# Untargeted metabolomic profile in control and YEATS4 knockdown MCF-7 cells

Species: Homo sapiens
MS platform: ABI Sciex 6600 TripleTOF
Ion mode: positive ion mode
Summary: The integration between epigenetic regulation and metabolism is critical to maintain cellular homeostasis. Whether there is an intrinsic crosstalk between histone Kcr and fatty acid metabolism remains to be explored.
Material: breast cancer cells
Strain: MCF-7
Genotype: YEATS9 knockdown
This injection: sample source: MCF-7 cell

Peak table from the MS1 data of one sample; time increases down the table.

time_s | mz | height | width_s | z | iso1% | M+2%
368 | 98.978 | 8.2e3 | 29 | - | - | -
368 | 178.064 | 5.2e3 | 4 | - | - | -
368 | 658.404 | 4.3e3 | 4 | - | - | -
368 | 386.146 | 3.2e3 | 2 | - | - | -
368 | 248.074 | 2.6e3 | 4 | - | - | -
368 | 181.063 | 1.7e3 | 4 | - | - | -
368 | 611.208 | 1.6e3 | 8 | - | - | -
369 | 841.436 | 1.2e4 | 5 | - | - | -
369 | 214.067 | 1.1e4 | 3 | - | - | -
369 | 178.067 | 5.3e3 | 4 | - | - | -
369 | 101.074 | 3.4e3 | 17 | - | - | -
369 | 250.997 | 3.0e3 | 5 | - | - | -
369 | 132.081 | 2.8e3 | 3 | - | - | -
369 | 144.052 | 2.7e3 | 5 | - | - | -
369 | 140.006 | 2.5e3 | 23 | - | - | -
369 | 185.028 | 2.5e3 | 3 | - | - | -
369 | 843.450 | 2.0e3 | 3 | - | - | -
369 | 141.070 | 1.8e3 | 6 | - | - | -
369 | 724.272 | 1.7e3 | 3 | - | - | -
369 | 68.051 | 1.5e3 | 9 | - | - | -
369 | 108.058 | 1.4e3 | 3 | - | - | -
369 | 149.028 | 6.6e3 | 31 | - | - | -
369 | 467.154 | 6.5e3 | 4 | - | - | -
369 | 429.261 | 3.7e3 | 5 | - | - | -
369 | 483.128 | 2.0e3 | 6 | - | - | -
369 | 614.364 | 1.7e3 | 9 | - | - | -
370 | 304.173 | 1.1e4 | 3 | 1 | 17 | -
370 | 495.167 | 3.9e3 | 5 | 1 | 18 | -
370 | 211.152 | 3.9e3 | 5 | - | - | -
370 | 481.174 | 2.5e3 | 4 | - | - | -
370 | 276.013 | 1.8e3 | 3 | - | - | -
370 | 427.162 | 1.5e3 | 6 | - | - | -
370 | 987.160 | 1.5e3 | 4 | - | - | -
371 | 158.050 | 1.5e4 | 3 | - | - | -
371 | 320.050 | 8.7e3 | 2 | 1 | 19 | -
371 | 475.103 | 8.1e3 | 3 | - | - | -
371 | 439.121 | 7.7e3 | 2 | - | - | -
371 | 173.027 | 7.7e3 | 3 | - | - | -
371 | 176.998 | 6.8e3 | 3 | - | - | -
371 | 899.220 | 6.7e3 | 3 | - | - | -
